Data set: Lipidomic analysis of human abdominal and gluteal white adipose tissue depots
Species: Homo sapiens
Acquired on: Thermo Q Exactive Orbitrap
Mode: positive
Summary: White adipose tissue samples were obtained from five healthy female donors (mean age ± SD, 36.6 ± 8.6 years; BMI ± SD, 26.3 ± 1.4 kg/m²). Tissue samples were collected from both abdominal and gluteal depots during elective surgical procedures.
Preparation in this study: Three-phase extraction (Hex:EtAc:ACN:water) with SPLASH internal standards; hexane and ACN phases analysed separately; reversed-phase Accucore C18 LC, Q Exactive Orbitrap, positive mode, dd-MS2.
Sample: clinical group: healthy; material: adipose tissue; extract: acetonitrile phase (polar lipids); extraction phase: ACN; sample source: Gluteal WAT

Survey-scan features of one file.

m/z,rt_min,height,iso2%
528.9131,32.64,5.3e5,-
805.3476,32.64,5.0e5,-
474.9411,32.64,4.3e5,-
873.3350,32.64,4.1e5,-
596.9003,32.64,4.0e5,-
664.8877,32.64,3.7e5,-
542.9288,32.64,3.5e5,-
351.1000,32.64,3.5e5,-
771.3534,32.64,3.3e5,-
737.3600,32.64,3.1e5,-
392.9376,32.64,3.0e5,-
846.8265,32.64,2.9e5,-
778.8390,32.64,2.7e5,-
732.8751,32.64,2.6e5,-
678.9035,32.64,2.5e5,-
284.3317,32.64,2.4e5,-
880.8214,32.64,2.4e5,-
259.1521,32.64,2.3e5,-
915.3202,32.64,2.3e5,-
812.8331,32.64,2.3e5,-
406.9534,32.64,2.3e5,-
948.8097,32.64,2.3e5,-
800.8634,32.64,2.3e5,-
868.8522,32.64,2.2e5,-
814.8783,32.64,1.8e5,-
304.1549,32.64,1.8e5,-
1058.7747,32.64,1.8e5,-
746.8906,32.64,1.7e5,-
457.2762,32.64,1.4e5,-
315.1784,32.64,1.4e5,-
271.1888,32.64,1.2e5,-
317.1155,32.64,1.0e5,-
261.1314,32.64,9.2e4,-
331.2097,32.64,9.0e4,-
301.1629,32.64,8.9e4,-
540.8910,32.64,7.4e4,-
708.8217,32.69,5.1e5,-
776.8090,32.69,5.1e5,-
718.8390,32.69,4.3e5,-
844.7961,32.69,4.0e5,-
786.8263,32.69,3.7e5,-
854.8136,32.69,3.5e5,-
408.9204,32.69,3.2e5,-
912.7838,32.69,3.2e5,-
922.8016,32.69,3.0e5,-
807.8235,32.69,2.6e5,-
310.9134,32.69,2.5e5,-
255.9785,32.69,2.4e5,-
990.7883,32.69,2.2e5,-
773.8287,32.69,1.9e5,-
257.1477,32.69,1.8e5,-
739.8368,32.69,1.8e5,-
257.1366,32.69,1.8e5,-
875.8113,32.69,1.7e5,-
680.8701,32.69,1.6e5,-
748.8574,32.69,1.3e5,-
1184.7337,32.69,1.1e5,-
467.2051,32.69,7.0e4,-
272.9451,32.73,4.5e5,-
340.9325,32.73,2.4e5,-
980.7708,32.73,2.1e5,-
399.1790,32.73,2.1e5,-
476.9083,32.73,2.0e5,-
544.8954,32.73,2.0e5,-
1048.7591,32.73,1.4e5,-
1116.7447,32.73,9.8e4,-
792.7830,32.73,6.4e4,-
952.8222,32.73,6.1e4,-
612.8829,32.78,1.7e5,-
816.8454,32.78,1.0e5,-
292.1720,32.78,1.0e5,-
314.0982,32.78,9.6e4,-
252.1602,32.78,8.4e4,-
310.1826,32.78,4.2e4,-
714.7785,32.82,9.7e4,-
758.5713,32.82,8.1e4,-
782.7673,32.82,7.8e4,-
850.7526,32.82,7.2e4,-
822.8009,32.82,6.1e4,-
918.7415,32.82,5.5e4,-
252.1238,32.82,5.4e4,-
764.8348,32.82,4.6e4,-
832.8220,32.82,4.1e4,-
647.2114,32.82,3.8e4,-
255.0637,32.82,3.7e4,-
410.9172,32.82,3.5e4,-
682.6329,32.82,3.4e4,-
358.8549,32.82,3.2e4,-
442.8281,32.87,2.0e5,-
510.8159,32.87,1.7e5,-
550.8528,32.87,1.4e5,-
482.8652,32.87,1.4e5,-
578.8037,32.87,1.3e5,-
254.1395,32.87,1.2e5,-
618.8401,32.87,9.7e4,-
646.7894,32.87,9.5e4,-
686.8271,32.87,8.5e4,-
628.8604,32.87,7.7e4,-
754.8136,32.87,7.0e4,-
458.8022,32.87,4.0e4,-
601.0507,32.87,3.9e4,-
700.0431,32.87,3.6e4,-
526.7900,32.87,3.1e4,-
385.8740,32.87,3.0e4,-
306.8526,32.91,3.3e5,-
374.8402,32.91,2.2e5,-
346.8894,32.91,1.6e5,19
414.8774,32.91,1.5e5,-
492.8857,32.91,1.3e5,-
560.8726,32.91,1.1e5,-
634.8176,32.91,8.8e4,-
702.8046,32.91,6.8e4,-
488.8219,32.91,6.4e4,-
556.8092,32.91,6.1e4,-
770.7930,32.91,5.4e4,-
516.7726,32.91,5.4e4,-
652.7480,32.91,5.4e4,-
624.7967,32.91,4.9e4,-
664.8238,32.91,4.6e4,-
593.5455,32.91,4.4e4,-
691.2377,32.91,4.3e4,-
692.7838,32.91,4.2e4,-
691.0369,32.91,4.0e4,-
615.7261,32.91,4.0e4,-
699.8421,32.91,3.8e4,-
655.8164,32.91,3.8e4,-
644.9094,32.91,3.7e4,-
584.7605,32.91,3.6e4,-
717.4533,32.91,3.4e4,-
608.5555,32.91,3.4e4,-
673.4272,32.91,3.3e4,-
726.4592,32.91,3.3e4,-
308.8483,32.91,3.3e4,-
673.6269,32.91,3.0e4,-
317.8865,32.91,3.0e4,-
596.8442,32.91,2.7e4,-
558.4386,32.91,2.2e4,-
284.8707,32.96,2.6e5,-
424.8981,32.96,2.0e5,-
278.9016,32.96,1.6e5,-
498.8424,32.96,1.4e5,-
352.8459,32.96,1.1e5,-
566.8300,32.96,1.1e5,-
404.8205,32.96,1.1e5,-
426.8025,32.96,9.2e4,-
420.8343,32.96,7.9e4,-
448.7846,32.96,7.7e4,-
572.7866,32.96,6.7e4,-
640.7743,32.96,5.2e4,-
630.4017,32.96,4.7e4,-
630.2341,32.96,4.6e4,-
606.8666,32.96,4.3e4,-
322.8265,32.96,4.3e4,-
637.7384,32.96,4.0e4,-
708.7614,32.96,3.9e4,-
615.5588,32.96,3.9e4,-
629.4010,32.96,3.9e4,-
726.2584,32.96,3.3e4,-
593.3791,32.96,3.3e4,-
571.5321,32.96,3.0e4,-
454.9134,32.96,3.0e4,-
579.0372,32.96,3.0e4,-
440.8723,32.96,2.9e4,-
623.2309,32.96,2.9e4,-
280.8989,32.96,2.8e4,-
674.8540,32.96,2.6e4,-
391.8305,32.96,2.3e4,-
673.8273,32.96,2.3e4,-
504.7991,33.00,8.5e4,-
270.9718,33.00,5.0e4,-
682.2317,33.00,3.6e4,-
682.4324,33.00,3.5e4,-
664.6212,33.00,3.4e4,-
600.8832,33.00,3.3e4,-
748.7978,33.00,3.1e4,-
524.7725,33.00,3.0e4,-
460.8697,33.00,2.8e4,-
386.9262,33.00,2.6e4,-
392.8825,33.00,2.4e4,-
502.7904,33.00,2.3e4,-
702.7446,33.00,2.3e4,-
318.9390,33.00,2.3e4,-
436.8112,33.05,1.2e5,-
382.8383,33.05,9.5e4,-
476.8486,33.05,8.4e4,-
470.8918,33.05,8.0e4,-
544.8361,33.05,6.8e4,-
330.8637,33.05,5.7e4,-
538.8792,33.05,5.6e4,-
612.8235,33.05,5.0e4,-
510.7554,33.05,4.6e4,-
652.2468,33.05,3.7e4,-
578.7431,33.05,3.3e4,-
618.7800,33.05,3.1e4,-
300.8447,33.05,3.0e4,-
404.8078,33.05,2.9e4,-
562.7170,33.05,2.9e4,-
752.8755,33.05,2.7e4,-
514.8165,33.05,2.6e4,-
764.7763,33.05,2.5e4,-
